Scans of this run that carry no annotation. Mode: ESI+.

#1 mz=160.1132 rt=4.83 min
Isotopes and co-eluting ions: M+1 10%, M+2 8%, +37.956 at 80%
[71.062,100]
[46.065,84]
[55.032,24]
[72.046,18]
[73.032,18]
[97.041,18]
[44.051,12]
[45.046,12]
[100.092,12]
[42.028,6]
[43.025,6]
[69.048,6]
[70.053,6]
[84.051,6]
[88.094,6]
[90.051,6]
[106.072,6]
[114.044,6]
[115.053,6]
[59.943,5]
[63.931,5]
[65.889,5]
[66.975,5]
[68.000,5]
[102.015,5]
[104.879,5]
[106.844,5]
[108.049,5]

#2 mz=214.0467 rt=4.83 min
[98.978,100]
[70.067,34]
[56.966,13]
[136.011,13]
[105.998,6]
[54.987,4]
[71.952,3]
[152.007,3]
[154.027,3]
[72.962,2]
[116.992,2]
[168.039,2]

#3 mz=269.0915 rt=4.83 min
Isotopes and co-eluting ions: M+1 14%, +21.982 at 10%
[154.023,100]
[70.067,73]
[136.010,51]
[269.091,22]
[152.005,21]
[56.965,17]
[105.998,17]
[98.975,13]
[172.036,12]
[72.960,9]
[116.073,9]
[170.014,7]
[251.071,7]
[138.030,5]
[84.959,3]
[110.078,3]
[137.048,3]
[191.968,3]
[200.029,3]
[207.085,3]
[223.097,3]
[97.064,2]
[103.111,2]
[106.935,2]
[119.883,2]
[123.058,2]
[126.024,2]
[133.886,2]

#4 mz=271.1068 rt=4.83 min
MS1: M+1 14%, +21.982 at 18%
[154.023,100]
[156.039,59]
[70.067,58]
[136.010,41]
[98.976,23]
[170.060,18]
[271.107,18]
[56.970,12]
[72.959,12]
[82.984,12]
[109.996,12]
[126.027,12]
[152.079,12]
[153.024,12]
[172.030,12]
[176.104,12]
[209.974,12]
[269.095,12]
[44.003,6]
[70.927,6]
[71.954,6]
[83.981,6]
[84.959,6]
[94.000,6]
[95.007,6]
[106.004,6]
[115.988,6]
[128.035,6]

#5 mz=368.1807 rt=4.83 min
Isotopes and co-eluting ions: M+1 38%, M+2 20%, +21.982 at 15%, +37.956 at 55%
[253.114,100]
[235.104,9]
[271.123,7]
[70.067,6]
[116.074,4]
[58.892,2]
[72.082,2]
[138.043,2]
[150.988,2]
[189.095,2]
[191.105,2]
[207.103,2]
[212.989,2]
[71.931,1]
[87.015,1]
[94.053,1]
[101.063,1]
[156.004,1]
[174.055,1]
[181.060,1]
[194.009,1]
[209.108,1]
[217.084,1]
[223.082,1]
[225.114,1]
[226.936,1]
[233.089,1]
[236.063,1]

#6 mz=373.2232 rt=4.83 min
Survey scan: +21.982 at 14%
[155.086,100]
[70.065,79]
[86.098,32]
[253.121,18]
[143.123,16]
[160.041,13]
[127.094,9]
[171.119,9]
[268.167,9]
[373.224,9]
[49.936,6]
[116.077,6]
[235.106,6]
[240.184,6]
[258.141,6]
[286.181,6]
[56.964,3]
[72.906,3]
[89.087,3]
[105.970,3]
[116.956,3]
[129.109,3]
[138.182,3]
[157.099,3]
[178.924,3]
[185.815,3]
[192.241,3]
[192.949,3]

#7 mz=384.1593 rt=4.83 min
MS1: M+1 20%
[269.091,100]
[154.022,12]
[287.099,5]
[223.082,5]
[116.076,3]
[70.067,3]
[251.079,2]

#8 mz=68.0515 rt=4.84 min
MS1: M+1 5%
[68.052,100]
[41.042,75]
[65.549,50]
[42.510,25]
[54.658,25]
[57.031,25]
[42.040,21]
[50.070,21]
[50.933,21]
[52.923,21]
[53.143,21]
[53.505,21]
[54.010,21]
[54.206,21]
[54.408,21]
[55.129,21]
[55.320,21]
[55.569,21]
[55.985,21]
[56.117,21]
[56.901,21]
[57.417,21]
[57.585,21]
[57.835,21]
[58.980,21]
[59.120,21]
[59.912,21]
[60.059,21]

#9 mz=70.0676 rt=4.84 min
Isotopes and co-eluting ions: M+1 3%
[70.067,100]
[43.054,11]
[68.051,8]
[41.040,7]
[44.050,2]
[42.036,2]
[53.040,2]
[54.032,1]

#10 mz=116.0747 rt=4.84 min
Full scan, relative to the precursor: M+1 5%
[70.070,100]
[43.055,3]
[68.051,2]

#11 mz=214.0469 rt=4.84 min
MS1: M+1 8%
[70.068,100]
[98.978,12]
[68.051,2]

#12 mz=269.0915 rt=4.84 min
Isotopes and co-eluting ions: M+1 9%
[154.022,100]
[136.010,69]
[70.066,46]
[269.089,22]
[56.966,21]
[172.034,17]
[106.002,14]
[138.025,9]
[98.978,9]
[152.010,8]
[251.082,6]
[72.958,5]
[223.084,5]
[170.020,4]
[54.986,3]
[116.073,3]
[223.969,3]
[237.979,3]
[83.062,2]
[84.964,2]
[94.981,2]
[108.013,2]
[110.079,2]
[123.058,2]
[126.024,2]
[137.053,2]
[153.017,2]
[163.033,2]

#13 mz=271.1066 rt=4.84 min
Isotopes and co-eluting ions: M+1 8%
[136.008,100]
[154.022,95]
[70.069,41]
[156.041,33]
[56.967,25]
[72.962,25]
[98.978,25]
[152.005,25]
[269.100,25]
[86.095,17]
[116.074,17]
[126.024,17]
[138.023,17]
[153.029,17]
[172.040,17]
[228.187,17]
[43.053,8]
[71.086,8]
[72.086,8]
[83.977,8]
[93.986,8]
[95.070,8]
[106.011,8]
[108.016,8]
[110.029,8]
[112.001,8]
[123.053,8]
[127.029,8]

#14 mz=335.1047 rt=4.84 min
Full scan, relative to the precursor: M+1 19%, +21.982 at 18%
[220.041,100]
[147.988,41]
[154.023,22]
[206.018,22]
[335.103,22]
[136.010,15]
[152.005,15]
[176.046,15]
[238.048,15]
[275.111,15]
[317.086,15]
[56.967,7]
[58.995,7]
[70.068,7]
[93.130,7]
[106.050,7]
[116.073,7]
[126.027,7]
[135.033,7]
[156.041,7]
[161.038,7]
[163.009,7]
[170.044,7]
[172.021,7]
[174.029,7]
[202.034,7]
[218.040,7]
[229.056,7]

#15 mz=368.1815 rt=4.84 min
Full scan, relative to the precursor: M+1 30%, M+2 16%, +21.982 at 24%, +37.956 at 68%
[253.110,100]
[235.102,16]
[271.128,6]
[207.109,4]
[70.066,4]
[116.076,3]
[269.091,3]
[138.050,2]
[225.112,2]
[152.017,1]
[189.096,1]
[205.081,1]
[209.120,1]

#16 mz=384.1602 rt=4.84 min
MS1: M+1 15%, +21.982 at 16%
[269.093,100]
[116.073,7]
[154.020,5]
[287.099,3]
[70.067,2]
[251.075,2]
[253.113,1]
[172.033,1]
[223.086,1]
[136.010,1]

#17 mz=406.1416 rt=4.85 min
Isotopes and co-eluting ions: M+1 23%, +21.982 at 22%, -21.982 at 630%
[291.073,100]
[269.091,56]
[309.081,10]
[251.080,6]
[116.071,4]
[154.023,4]
[138.053,4]
[287.109,3]
[70.069,2]
[136.016,2]
[194.021,2]
[202.100,2]
[290.172,2]
[325.048,2]

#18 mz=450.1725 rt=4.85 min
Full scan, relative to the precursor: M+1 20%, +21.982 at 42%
[335.108,100]
[275.100,19]
[291.078,17]
[220.032,15]
[269.086,9]
[317.093,6]
[334.077,6]
[116.073,3]
[229.062,3]
[238.037,3]
[274.089,3]
[353.108,3]
[390.156,3]
[80.955,2]
[108.919,2]
[138.051,2]
[147.990,2]
[176.192,2]
[202.020,2]
[213.069,2]
[214.045,2]
[214.849,2]
[215.016,2]
[244.769,2]
[249.080,2]
[252.250,2]
[260.257,2]
[263.783,2]

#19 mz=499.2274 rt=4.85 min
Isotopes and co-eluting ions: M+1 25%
[269.091,100]
[384.155,28]
[335.095,9]
[287.109,7]
[116.077,3]
[275.102,2]
[422.106,2]
[439.069,2]
[70.067,1]
[81.086,1]
[89.892,1]
[119.029,1]
[125.871,1]
[136.895,1]
[138.055,1]
[141.106,1]
[151.152,1]
[154.018,1]
[160.048,1]
[203.765,1]
[213.942,1]
[214.047,1]
[216.159,1]
[220.030,1]
[227.866,1]
[228.248,1]
[250.001,1]
[251.044,1]

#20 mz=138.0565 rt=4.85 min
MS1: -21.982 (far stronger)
[43.950,100]
[52.020,100]
[75.090,100]
[76.010,100]
[82.872,100]
[40.030,86]
[47.019,86]
[48.899,86]
[51.076,86]
[55.083,86]
[57.942,86]
[62.047,86]
[64.056,86]
[65.043,86]
[65.928,86]
[66.067,86]
[67.885,86]
[73.016,86]
[74.978,86]
[76.974,86]
[80.983,86]
[94.074,86]
[96.889,86]
[97.041,86]
[100.120,86]
[100.853,86]
[101.109,86]
[101.851,86]

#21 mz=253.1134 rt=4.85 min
[70.067,100]
[136.015,50]
[138.040,50]
[235.102,50]
[62.945,25]
[71.070,25]
[85.034,25]
[110.097,25]
[120.080,25]
[126.145,25]
[152.003,25]
[154.016,25]
[176.838,25]
[189.086,25]
[197.088,25]
[207.131,25]
[233.076,25]
[177.073,21]
[177.984,21]
[179.105,21]
[183.076,21]
[183.908,21]
[186.874,21]
[188.059,21]
[189.920,21]
[190.108,21]
[190.210,21]
[191.113,21]

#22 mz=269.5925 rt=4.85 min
[154.023,100]
[136.010,57]
[70.067,50]
[155.026,50]
[105.998,40]
[72.961,30]
[137.018,30]
[152.007,30]
[56.967,20]
[71.071,20]
[84.962,20]
[138.023,20]
[172.033,20]
[172.952,20]
[188.007,20]
[51.036,10]
[54.986,10]
[82.986,10]
[100.881,10]
[102.958,10]
[107.004,10]
[116.070,10]
[124.014,10]
[139.022,10]
[153.007,10]
[155.966,10]
[170.053,10]
[191.091,10]

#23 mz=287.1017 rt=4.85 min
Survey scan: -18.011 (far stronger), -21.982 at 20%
[154.022,100]
[116.076,60]
[70.068,40]
[110.076,40]
[136.005,40]
[251.077,40]
[269.100,40]
[287.099,40]
[71.071,20]
[72.959,20]
[77.968,20]
[91.860,20]
[94.051,20]
[98.974,20]
[99.956,20]
[156.018,20]
[168.218,20]
[169.010,20]
[171.996,20]
[173.940,20]
[177.072,20]
[178.085,20]
[183.828,20]
[185.105,20]
[197.069,20]
[201.000,20]
[211.822,20]
[221.176,20]

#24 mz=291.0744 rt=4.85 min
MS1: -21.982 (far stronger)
[159.029,100]
[46.035,33]
[62.067,33]
[70.063,33]
[82.874,33]
[114.107,33]
[116.077,33]
[132.870,33]
[141.864,33]
[145.108,33]
[152.092,33]
[154.018,33]
[171.042,33]
[188.011,33]
[194.017,33]
[196.822,33]
[197.047,33]
[213.893,33]
[232.739,33]
[244.176,33]
[280.282,33]
[184.925,29]
[185.821,29]
[189.013,29]
[189.953,29]
[191.998,29]
[193.063,29]
[193.813,29]

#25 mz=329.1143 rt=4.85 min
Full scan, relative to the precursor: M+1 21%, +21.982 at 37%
[214.047,100]
[269.091,65]
[154.022,38]
[98.979,25]
[70.068,17]
[251.077,16]
[136.005,11]
[168.036,6]
[172.034,6]
[287.104,6]
[232.056,5]
[116.071,4]
[152.009,4]
[196.030,4]
[223.089,4]
[225.098,4]
[84.962,3]
[138.027,3]
[215.152,3]
[271.112,3]
[309.076,3]
[56.968,1]
[71.051,1]
[80.976,1]
[105.999,1]
[116.985,1]
[130.055,1]
[132.972,1]

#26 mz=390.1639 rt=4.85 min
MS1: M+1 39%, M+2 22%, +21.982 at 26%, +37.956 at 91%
[275.095,100]
[214.047,18]
[269.093,18]
[160.043,15]
[154.025,11]
[116.077,7]
[273.087,7]
[54.029,4]
[63.061,4]
[70.066,4]
[86.009,4]
[91.103,4]
[98.986,4]
[129.058,4]
[156.018,4]
[168.045,4]
[177.922,4]
[182.024,4]
[187.095,4]
[192.119,4]
[194.814,4]
[244.149,4]
[270.083,4]
[271.100,4]
[272.082,4]
[274.094,4]
[274.249,4]
[277.878,4]

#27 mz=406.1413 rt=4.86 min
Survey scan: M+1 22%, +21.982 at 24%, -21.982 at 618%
[291.075,100]
[309.076,8]
[116.076,3]
[275.093,3]
[70.068,2]
[76.021,1]
[117.993,1]
[138.058,1]
[144.085,1]
[165.135,1]
[166.087,1]
[194.019,1]
[223.068,1]
[245.055,1]
[247.034,1]
[277.077,1]
[282.779,1]
[289.108,1]
[293.115,1]
[296.728,1]
[298.204,1]
[324.932,1]
[329.135,1]
[342.665,1]
[368.062,1]
[373.070,1]
[384.456,1]
[387.166,1]

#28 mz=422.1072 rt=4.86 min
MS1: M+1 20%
[422.108,100]
[291.075,23]
[269.086,8]
[116.080,5]
[307.096,5]
[325.056,5]
[120.077,3]
[147.013,3]
[149.017,3]
[157.086,3]
[185.103,3]
[198.044,3]
[209.981,3]
[223.156,3]
[261.267,3]
[275.093,3]
[276.904,3]
[288.067,3]
[289.008,3]
[290.187,3]
[306.070,3]
[309.086,3]
[321.009,3]
[321.881,3]
[326.400,3]
[371.167,3]
[378.185,3]
[387.205,3]

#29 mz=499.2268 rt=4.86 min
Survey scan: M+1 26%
[269.091,100]
[384.155,38]
[287.104,6]
[422.108,3]
[116.071,2]
[134.060,2]
[325.058,2]
[354.078,2]
[40.038,1]
[70.066,1]
[75.917,1]
[115.127,1]
[138.056,1]
[142.095,1]
[154.023,1]
[160.027,1]
[169.112,1]
[182.201,1]
[193.790,1]
[200.791,1]
[241.176,1]
[251.075,1]
[251.189,1]
[264.066,1]
[268.273,1]
[268.874,1]
[270.212,1]
[270.793,1]

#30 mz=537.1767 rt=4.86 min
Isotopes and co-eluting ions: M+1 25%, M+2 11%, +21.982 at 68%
[422.106,100]
[269.091,6]
[282.071,5]
[147.071,3]
[281.066,3]
[384.169,3]
[138.061,2]
[307.064,2]
[325.048,2]
[341.025,2]
[404.114,2]
[406.134,2]
[415.041,2]
[416.058,2]
[440.123,2]
[493.107,2]
[73.043,1]
[78.956,1]
[124.052,1]
[148.070,1]
[157.096,1]
[159.837,1]
[161.843,1]
[166.979,1]
[169.993,1]
[204.977,1]
[207.073,1]
[224.076,1]

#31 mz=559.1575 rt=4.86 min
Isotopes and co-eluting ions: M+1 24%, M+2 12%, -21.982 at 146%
[559.158,100]
[384.155,84]
[422.103,24]
[269.093,20]
[138.058,5]
[160.037,5]
[316.123,5]
[442.092,5]
[557.441,5]
[73.972,2]
[81.889,2]
[97.978,2]
[126.041,2]
[129.017,2]
[181.204,2]
[192.013,2]
[222.034,2]
[247.941,2]
[280.021,2]
[281.066,2]
[287.104,2]
[292.302,2]
[295.214,2]
[300.085,2]
[303.966,2]
[304.697,2]
[305.011,2]
[307.022,2]

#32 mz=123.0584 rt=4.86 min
[42.035,100]
[81.047,61]
[77.040,47]
[41.029,28]
[53.041,28]
[78.035,28]
[80.054,28]
[54.034,21]
[51.026,14]
[82.052,14]
[95.059,14]
[40.020,7]
[59.089,7]
[68.057,7]
[69.979,7]
[84.922,7]
[105.055,7]
[123.057,7]
[41.917,6]
[45.018,6]
[63.023,6]
[64.943,6]
[69.080,6]
[71.100,6]
[71.943,6]
[72.093,6]
[73.075,6]
[75.086,6]

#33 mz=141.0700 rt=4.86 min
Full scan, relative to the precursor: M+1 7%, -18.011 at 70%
[81.047,100]
[95.062,33]
[68.051,11]
[123.057,4]
[54.034,2]
[82.053,1]
[41.038,1]
[98.978,1]

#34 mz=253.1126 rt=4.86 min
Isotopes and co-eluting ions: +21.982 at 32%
[81.044,100]
[70.068,46]
[95.063,46]
[138.057,30]
[235.104,30]
[49.908,15]
[72.913,15]
[96.077,15]
[123.032,15]
[126.142,15]
[152.004,15]
[154.029,15]
[172.031,15]
[174.140,15]
[189.105,15]
[209.019,15]
[242.048,15]
[165.985,13]
[166.805,13]
[167.161,13]
[170.044,13]
[170.995,13]
[173.004,13]
[174.865,13]
[175.981,13]
[177.120,13]
[177.819,13]
[178.825,13]

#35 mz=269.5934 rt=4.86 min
[154.025,100]
[70.067,87]
[155.028,49]
[105.998,39]
[136.018,39]
[56.965,30]
[152.007,30]
[72.962,20]
[110.073,20]
[137.017,20]
[170.051,20]
[172.950,20]
[188.009,20]
[237.981,20]
[251.082,20]
[52.949,10]
[71.071,10]
[81.997,10]
[83.062,10]
[95.978,10]
[102.956,10]
[107.990,10]
[116.084,10]
[117.992,10]
[124.121,10]
[127.010,10]
[138.028,10]
[150.150,10]

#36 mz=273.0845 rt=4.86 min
[140.000,100]
[56.965,67]
[98.978,67]
[116.073,67]
[158.014,67]
[83.984,33]
[114.057,33]
[120.061,33]
[123.880,33]
[154.034,33]
[156.043,33]
[157.021,33]
[172.011,33]
[198.936,33]
[214.269,33]
[215.047,33]
[255.268,33]
[273.083,33]
[190.835,29]
[191.821,29]
[191.928,29]
[193.966,29]
[197.033,29]
[200.003,29]
[201.062,29]
[201.242,29]
[206.053,29]
[208.116,29]

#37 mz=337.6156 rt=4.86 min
[70.064,100]
[116.074,100]
[84.019,50]
[96.871,50]
[138.063,50]
[140.000,50]
[173.109,50]
[179.033,50]
[197.014,50]
[220.028,50]
[221.837,50]
[233.946,50]
[241.091,50]
[245.964,50]
[252.990,50]
[280.076,50]
[304.010,50]
[310.950,50]
[312.898,50]
[325.046,50]
[331.048,50]
[223.080,43]
[224.763,43]
[225.220,43]
[227.875,43]
[233.033,43]
[238.024,43]
[239.273,43]

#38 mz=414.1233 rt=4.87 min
[138.058,100]
[269.091,75]
[116.071,50]
[237.071,50]
[281.050,50]
[105.975,25]
[106.105,25]
[120.048,25]
[160.045,25]
[175.084,25]
[183.996,25]
[193.872,25]
[194.875,25]
[224.973,25]
[227.743,25]
[241.035,25]
[255.086,25]
[263.044,25]
[270.243,25]
[276.942,25]
[298.996,25]
[299.129,25]
[312.039,25]
[315.911,25]
[320.006,25]
[328.040,25]
[372.113,25]
[373.439,25]

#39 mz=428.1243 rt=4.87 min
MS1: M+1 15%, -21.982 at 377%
[253.113,100]
[160.037,23]
[198.066,20]
[428.121,11]
[271.126,10]
[368.187,10]
[313.087,8]
[116.079,4]
[138.055,4]
[291.081,4]
[422.094,4]
[70.061,2]
[84.001,2]
[91.884,2]
[120.100,2]
[140.185,2]
[144.952,2]
[201.136,2]
[235.091,2]
[251.104,2]
[256.059,2]
[258.883,2]
[281.036,2]
[317.367,2]
[322.081,2]
[331.038,2]
[359.992,2]
[363.083,2]

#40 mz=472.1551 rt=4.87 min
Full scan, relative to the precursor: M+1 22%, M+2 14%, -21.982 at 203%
[357.083,100]
[253.111,18]
[138.060,11]
[412.158,11]
[116.074,7]
[141.922,7]
[269.089,7]
[290.874,7]
[291.073,7]
[368.184,7]
[422.089,7]
[428.113,7]
[472.148,7]
[115.138,4]
[120.145,4]
[136.061,4]
[160.034,4]
[180.073,4]
[203.120,4]
[205.843,4]
[225.022,4]
[240.180,4]
[249.078,4]
[257.810,4]
[271.126,4]
[272.864,4]
[279.138,4]
[313.077,4]

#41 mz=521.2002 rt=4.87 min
[291.076,100]
[406.137,87]
[521.200,13]
[138.055,9]
[160.041,9]
[184.078,9]
[309.077,9]
[357.096,9]
[116.068,4]
[140.035,4]
[154.200,4]
[187.228,4]
[290.184,4]
[304.729,4]
[337.355,4]
[374.116,4]
[380.202,4]
[422.092,4]
[424.144,4]
[430.906,4]
[504.185,4]
[359.712,4]
[362.398,4]
[363.132,4]
[365.210,4]
[368.030,4]
[369.153,4]
[370.039,4]

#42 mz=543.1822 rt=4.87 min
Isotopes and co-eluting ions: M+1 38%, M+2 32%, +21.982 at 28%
[428.121,100]
[406.131,27]
[160.039,18]
[291.064,18]
[488.124,18]
[80.026,9]
[97.951,9]
[136.947,9]
[138.055,9]
[153.858,9]
[183.112,9]
[194.797,9]
[238.063,9]
[301.943,9]
[368.173,9]
[404.222,9]
[422.109,9]
[423.114,9]
[429.055,9]
[458.055,9]
[483.103,9]
[512.780,9]
[521.212,9]
[525.002,9]
[343.009,8]
[344.684,8]
[345.139,8]
[347.144,8]

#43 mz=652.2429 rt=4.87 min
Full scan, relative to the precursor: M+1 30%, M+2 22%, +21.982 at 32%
[422.106,100]
[537.189,34]
[160.036,14]
[96.091,7]
[126.904,7]
[176.019,7]
[237.814,7]
[386.172,7]
[389.116,7]
[414.260,7]
[420.788,7]
[423.117,7]
[428.127,7]
[440.127,7]
[463.164,7]
[477.074,7]
[505.572,7]
[534.099,7]
[543.206,7]
[547.798,7]
[594.655,7]
[490.511,6]
[492.730,6]
[494.331,6]
[495.920,6]
[497.298,6]
[498.264,6]
[500.830,6]

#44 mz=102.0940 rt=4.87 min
[58.068,100]
[59.078,15]
[42.035,9]
[43.056,6]
[46.996,6]
[57.894,6]
[41.043,3]
[56.055,3]
[57.038,3]
[72.046,3]
[74.014,3]
[87.072,3]
[102.090,3]
[43.983,3]
[45.019,3]
[45.929,3]
[49.072,3]
[53.008,3]
[54.074,3]
[54.932,3]
[60.046,3]
[60.963,3]
[64.045,3]
[65.980,3]
[66.996,3]
[67.970,3]
[68.904,3]
[71.916,3]

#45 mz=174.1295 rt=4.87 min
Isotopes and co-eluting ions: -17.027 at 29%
[46.066,100]
[71.062,86]
[87.047,77]
[70.067,63]
[101.020,31]
[57.046,23]
[43.019,16]
[86.064,16]
[174.129,16]
[45.034,12]
[69.035,12]
[41.039,8]
[88.093,8]
[97.077,8]
[111.058,8]
[116.068,8]
[119.113,8]
[125.066,8]
[55.050,4]
[56.041,4]
[58.071,4]
[68.050,4]
[82.053,4]
[83.067,4]
[87.900,4]
[104.075,4]
[128.032,4]
[41.923,3]

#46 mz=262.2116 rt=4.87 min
[85.034,100]
[262.215,71]
[72.082,44]
[70.066,36]
[101.064,27]
[244.195,27]
[71.062,18]
[88.083,18]
[106.052,18]
[116.076,18]
[142.035,18]
[43.023,9]
[54.900,9]
[55.058,9]
[59.052,9]
[60.085,9]
[68.078,9]
[81.073,9]
[87.046,9]
[98.981,9]
[102.095,9]
[118.068,9]
[119.055,9]
[127.097,9]
[144.109,9]
[145.055,9]
[152.121,9]
[154.024,9]

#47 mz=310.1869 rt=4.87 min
[269.093,100]
[171.070,100]
[170.068,73]
[154.022,66]
[189.082,61]
[122.075,56]
[70.067,47]
[123.080,37]
[188.079,37]
[213.133,22]
[136.013,17]
[223.082,13]
[251.076,12]
[172.031,11]
[116.071,7]
[81.047,7]
[98.061,7]
[152.004,7]
[287.112,7]
[126.063,5]
[138.022,5]
[140.060,5]
[82.049,4]
[106.002,4]
[139.051,4]
[141.062,4]
[198.082,4]
[54.035,3]

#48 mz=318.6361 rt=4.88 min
[70.067,100]
[116.073,49]
[171.079,38]
[269.096,38]
[154.024,30]
[170.073,30]
[122.078,23]
[189.086,23]
[213.135,23]
[251.078,23]
[287.097,23]
[110.072,15]
[123.083,15]
[136.010,15]
[188.088,15]
[203.060,15]
[204.048,15]
[289.041,15]
[309.087,15]
[67.042,8]
[67.982,8]
[71.074,8]
[91.907,8]
[98.065,8]
[126.054,8]
[132.045,8]
[138.027,8]
[144.025,8]

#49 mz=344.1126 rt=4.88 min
[150.061,100]
[70.067,36]
[303.080,36]
[98.988,27]
[183.050,27]
[188.009,27]
[71.068,18]
[116.073,18]
[124.012,18]
[327.094,18]
[45.031,9]
[56.965,9]
[89.063,9]
[115.917,9]
[126.917,9]
[135.115,9]
[154.008,9]
[159.989,9]
[168.072,9]
[172.224,9]
[182.064,9]
[197.181,9]
[209.181,9]
[212.057,9]
[229.126,9]
[238.254,9]
[241.200,9]
[245.920,9]

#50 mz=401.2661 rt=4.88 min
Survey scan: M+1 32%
[86.098,100]
[175.125,87]
[116.073,42]
[271.186,42]
[70.068,17]
[156.120,17]
[158.095,17]
[199.150,17]
[220.032,17]
[229.047,17]
[60.061,8]
[72.085,8]
[115.086,8]
[130.105,8]
[138.057,8]
[185.138,8]
[201.076,8]
[211.056,8]
[227.108,8]
[232.037,8]
[243.011,8]
[253.173,8]
[255.024,8]
[269.105,8]
[270.088,8]
[278.978,8]
[284.254,8]
[286.043,8]

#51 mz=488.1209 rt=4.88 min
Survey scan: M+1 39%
[428.130,100]
[401.255,75]
[158.093,50]
[315.684,50]
[116.076,25]
[138.060,25]
[154.130,25]
[156.192,25]
[160.046,25]
[175.115,25]
[213.137,25]
[260.876,25]
[268.124,25]
[270.210,25]
[271.182,25]
[301.792,25]
[312.990,25]
[344.035,25]
[348.903,25]
[373.062,25]
[373.184,25]
[383.256,25]
[389.213,25]
[426.329,25]
[431.212,25]
[443.107,25]
[471.098,25]
[340.128,21]

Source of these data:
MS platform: ABI Sciex 6600 TripleTOF
Study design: Untargeted metabolomics of MCF-7 breast cancer cells comparing control cells with YEATS4 knockdown cells. The study tests how this histone crotonylation reader affects fatty acid metabolism. Pooled QC samples were also run.
Run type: pooled QC
Sample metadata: sample source: MCF-7 cell; treatment: quality control; material: Breast cancer cells
Project: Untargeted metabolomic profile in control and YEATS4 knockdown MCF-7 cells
